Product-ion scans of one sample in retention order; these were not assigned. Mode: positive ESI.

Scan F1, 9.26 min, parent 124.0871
strong (above 15% of base peak): 124.0872 112.0396 96.0451. weak (below 15%): 64.0857 68.0505.

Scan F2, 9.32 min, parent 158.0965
strong (above 15% of base peak): 158.0966 125.0027 97.0081 106.9924. weak (below 15%): 78.9975 148.0186 130.0085 141.0184 120.0238 55.9353 117.9596 58.0659 72.0451 112.1128 135.9695 131.0820 57.0705.

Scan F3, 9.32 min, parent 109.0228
strong (above 15% of base peak): 68.0503 67.0549 81.0706 87.0048 81.9682 70.9427.

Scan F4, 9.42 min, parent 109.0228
strong (above 15% of base peak): 67.0550 81.0704 87.0045 72.9378 82.0658 68.0503 89.0129.

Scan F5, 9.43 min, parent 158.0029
strong (above 15% of base peak): 125.0027 97.0081 106.9923. weak (below 15%): 78.9976 148.0186 120.0239 130.0079 141.0184 55.9352 112.0763 112.1120.

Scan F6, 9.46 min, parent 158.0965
strong (above 15% of base peak): 158.0965 125.0027 97.0081 106.9924. weak (below 15%): 148.0185 78.9977 141.0184 130.0082 120.0235 55.9352 130.0647 131.0812 113.0237 117.9600 72.0453 58.0660 60.9874 76.9338.

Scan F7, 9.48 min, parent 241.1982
strong (above 15% of base peak): 93.0372 75.0267 241.1983 116.0530. weak (below 15%): 55.0551 115.0579 200.2021 57.0707 69.0708 67.0551 95.0859 229.9213.

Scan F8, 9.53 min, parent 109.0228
strong (above 15% of base peak): 72.9379 67.0551 68.0503 71.9411 90.9484.

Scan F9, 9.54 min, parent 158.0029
strong (above 15% of base peak): 125.0028 97.0081 106.9923 148.0183 130.0079. weak (below 15%): 78.9977 120.0240 141.0183 158.0029 55.9353 117.9600 79.9961 58.0659 112.0757 76.9335 130.0655.

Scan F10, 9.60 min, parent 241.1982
strong (above 15% of base peak): 93.0372 75.0267 116.0531 241.1983. weak (below 15%): 200.2008 115.0576 57.0708 81.0012 62.9905 165.1179 144.9162 67.0551.

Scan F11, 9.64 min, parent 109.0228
strong (above 15% of base peak): 67.0550 72.9378 68.0502 81.0706 58.9259 88.9423 64.0298.

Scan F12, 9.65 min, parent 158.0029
strong (above 15% of base peak): 125.0027 97.0081 106.9924 148.0186 78.9979 130.0084. weak (below 15%): 120.0239 141.0183 112.1121 58.0659 112.0757 117.9599 55.9352 158.0025 67.0548 89.0736.

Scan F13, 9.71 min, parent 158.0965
strong (above 15% of base peak): 158.0965 125.0027 97.0081 106.9923. weak (below 15%): 148.0181 78.9977 130.0084 120.0235 141.0184 55.9351 112.1126 112.0760 58.0659 102.0917 56.0501 60.9872 95.0861 69.1022.

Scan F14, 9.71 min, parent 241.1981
strong (above 15% of base peak): 93.0372 75.0267 241.1979 116.0528. weak (below 15%): 200.2007 115.0573 57.0707 69.0703 67.0551 120.1304 104.0701 71.0861.

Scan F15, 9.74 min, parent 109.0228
strong (above 15% of base peak): 68.0502 72.9379 67.0549 87.0044 81.0704.

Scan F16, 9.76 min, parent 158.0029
strong (above 15% of base peak): 125.0028 97.0082 106.9924 148.0187. weak (below 15%): 130.0082 120.0239 78.9978 55.9352 141.0180 112.0759 112.1126 158.0022 139.9671 52.9481.

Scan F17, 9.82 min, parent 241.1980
strong (above 15% of base peak): 93.0372 75.0269 241.1985 116.0529. weak (below 15%): 200.2014 222.7871.

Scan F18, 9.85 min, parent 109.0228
strong (above 15% of base peak): 67.9222 67.0549 68.0503 87.0049 72.9382 81.0705 67.0066 54.0651 101.1359 74.9737 78.9700.

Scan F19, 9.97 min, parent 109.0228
strong (above 15% of base peak): 67.0550 68.0503 72.9381 71.9414 87.0046.

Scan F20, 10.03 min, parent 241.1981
strong (above 15% of base peak): 93.0372 75.0268 241.1981 116.0531. weak (below 15%): 200.2012 213.1675 81.0709 97.0957.

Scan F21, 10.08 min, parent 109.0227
strong (above 15% of base peak): 67.0549 68.0503 72.9380 58.8885.

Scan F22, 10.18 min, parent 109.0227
strong (above 15% of base peak): 67.0551 72.9378 68.0502 90.9482 81.0704 75.9883 87.0047 107.1013.

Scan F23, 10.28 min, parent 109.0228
strong (above 15% of base peak): 87.0048 72.9378 68.0501 67.0549 90.9481 55.9354 77.9805 64.9523.

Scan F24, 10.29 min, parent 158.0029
strong (above 15% of base peak): 125.0027 97.0081 106.9923 148.0185 78.9976. weak (below 15%): 130.0079 120.0238 141.0185 158.0036 55.9352 117.9599 58.0659 112.0762 70.0658 140.0694 70.9909.

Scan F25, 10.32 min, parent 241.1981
strong (above 15% of base peak): 93.0373 75.0269 116.0530 241.1984. weak (below 15%): 200.2011 115.0579 69.0707 57.0708 55.0551 109.1010 190.2071 65.9127 50.9056.

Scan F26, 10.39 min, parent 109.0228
strong (above 15% of base peak): 68.0502 72.9378 67.0549 71.9410 70.9424.

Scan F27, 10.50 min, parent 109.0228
strong (above 15% of base peak): 87.0045 67.0550 68.0503 72.9378 71.9409 90.9484.

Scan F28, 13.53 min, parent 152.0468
strong (above 15% of base peak): 111.0206 115.9644 88.0049 97.0101 133.9748 138.9801. weak (below 15%): 116.9725 100.0147 78.9995 139.9881 113.9641 112.0182 120.0258 57.9356 117.9600 98.9617 69.9942 87.0047.

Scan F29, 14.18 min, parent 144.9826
strong (above 15% of base peak): 121.9667 62.9300 144.9823. weak (below 15%): 103.9564 132.0165 95.0201 109.8736.

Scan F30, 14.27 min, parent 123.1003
strong (above 15% of base peak): 123.1004. weak (below 15%): 83.0611 55.0638.

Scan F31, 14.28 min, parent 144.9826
strong (above 15% of base peak): 121.9667 62.9300 144.9823. weak (below 15%): 103.9563.

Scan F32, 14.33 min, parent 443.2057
strong (above 15% of base peak): 443.2057 142.9385. weak (below 15%): 68.8930 81.0710 286.2293 430.1544 316.2380 280.0781.

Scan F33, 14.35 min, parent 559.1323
strong (above 15% of base peak): 559.1331. weak (below 15%): 194.0287 496.5105 291.6840 225.2670 55.0339.

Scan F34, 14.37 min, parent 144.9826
strong (above 15% of base peak): 121.9667 62.9300 144.9827 103.9562. weak (below 15%): 140.1871 72.9961 127.8328.

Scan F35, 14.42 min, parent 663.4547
strong (above 15% of base peak): 57.0709 663.4547 327.0788 495.2674 439.2046 383.1412. weak (below 15%): 251.0467 607.3928 147.1174 91.0551 439.2629 551.3335 105.0704 233.0365 180.1607 130.1083.

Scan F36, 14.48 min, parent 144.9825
strong (above 15% of base peak): 121.9667 62.9300 144.9825. weak (below 15%): 103.9561 135.0630 66.0505 88.8874 76.9747.

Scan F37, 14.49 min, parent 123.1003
strong (above 15% of base peak): 123.1004. weak (below 15%): 83.0612 82.0535 82.0661 80.0584 81.0708 79.0541.

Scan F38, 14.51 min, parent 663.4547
strong (above 15% of base peak): 57.0709 495.2671 663.4525 327.0787 439.2044 383.1411. weak (below 15%): 251.0473 607.3947 551.3278 91.0550 147.1170 439.1437 53.0031 539.2373 531.2564.

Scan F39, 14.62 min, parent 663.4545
strong (above 15% of base peak): 663.4544 495.2666 57.0708 327.0788 439.2039 383.1414. weak (below 15%): 607.3922 251.0479 551.3302 147.1173 91.0550 105.0704 282.9090.

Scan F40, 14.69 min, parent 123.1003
strong (above 15% of base peak): 123.1005. weak (below 15%): 83.0612 82.0534 82.0662 80.0586 82.0741 96.9752.

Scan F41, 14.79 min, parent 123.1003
strong (above 15% of base peak): 123.1004 82.0534. weak (below 15%): 83.0611 108.0765 80.0584.

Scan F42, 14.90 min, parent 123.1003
strong (above 15% of base peak): 123.1004. weak (below 15%): 82.0533 83.0611 80.0584 63.0803.

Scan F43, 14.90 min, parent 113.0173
strong (above 15% of base peak): 58.0660 83.0612 69.0341 80.8860.

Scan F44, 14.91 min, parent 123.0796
strong (above 15% of base peak): 82.0533 83.0612 82.0660 98.0062 99.9162 51.9015.

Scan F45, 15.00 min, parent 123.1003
strong (above 15% of base peak): 123.1004. weak (below 15%): 83.0613 82.0535 82.0661 82.0742.

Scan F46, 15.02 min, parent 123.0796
strong (above 15% of base peak): 83.0612 82.0533 82.0658 81.0708.

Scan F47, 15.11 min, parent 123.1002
strong (above 15% of base peak): 123.1005. weak (below 15%): 82.0534 83.0613 82.0658.

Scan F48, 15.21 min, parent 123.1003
strong (above 15% of base peak): 123.1005. weak (below 15%): 82.0534 83.0612 82.0658 80.0582.

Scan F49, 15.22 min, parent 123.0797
strong (above 15% of base peak): 82.0534 83.0611. weak (below 15%): 82.0661 80.0585.

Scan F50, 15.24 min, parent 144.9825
strong (above 15% of base peak): 121.9666 62.9300 144.9823. weak (below 15%): 103.9563 101.8790 143.0002 51.0073.

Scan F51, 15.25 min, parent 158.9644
strong (above 15% of base peak): 90.9774. weak (below 15%): 72.0455 72.0817 58.0663 131.0824 69.0466 114.0558 76.9338 77.9369 151.8824 50.0758.

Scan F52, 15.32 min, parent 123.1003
strong (above 15% of base peak): 123.1005. weak (below 15%): 83.0613 82.0535 80.0585 82.0661.

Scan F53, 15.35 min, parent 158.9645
strong (above 15% of base peak): 90.9774. weak (below 15%): 72.0452 72.0817 71.9167.

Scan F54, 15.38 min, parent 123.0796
strong (above 15% of base peak): 82.0533 83.0611.

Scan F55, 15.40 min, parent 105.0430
strong (above 15% of base peak): 64.0167 67.5933. weak (below 15%): 96.5791 51.6925 77.4142 73.8033.

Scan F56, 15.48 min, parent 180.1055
strong (above 15% of base peak): 180.1055 96.9959 60.0817. weak (below 15%): 116.9726 139.9884 120.0117 115.0066 57.9357 78.9857 98.9619 114.0780.

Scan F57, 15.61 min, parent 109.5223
strong (above 15% of base peak): 72.9378 71.9414 68.0503.

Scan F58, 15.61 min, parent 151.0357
strong (above 15% of base peak): 115.9647 111.0209 88.0051 97.0103 133.9751 138.9805 116.9725. weak (below 15%): 128.0198 113.9643 100.0250 139.9883 112.9674 78.9997 87.0048 151.0358 57.9358 131.9747 105.0040.

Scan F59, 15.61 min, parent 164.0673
strong (above 15% of base peak): 100.0251 123.0410 140.9730 118.0355. weak (below 15%): 82.0147 81.9363 113.9643 141.0516 72.9382.

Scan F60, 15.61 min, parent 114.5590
strong (above 15% of base peak): 91.0020 69.0708 92.0008 54.0619.

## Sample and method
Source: Mus musculus
Instrument: Q Exactive
Preparation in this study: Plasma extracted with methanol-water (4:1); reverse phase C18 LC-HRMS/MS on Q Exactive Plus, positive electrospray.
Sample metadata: strain: C57Bl/6j; health: healthy; method: C18 positive, Q Exactive Plus; extract: methanol-water (4:1); material: blood plasma; treatment: control diet
Data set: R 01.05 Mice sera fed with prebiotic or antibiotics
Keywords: C57Bl/6, Mice, plasma
Accession: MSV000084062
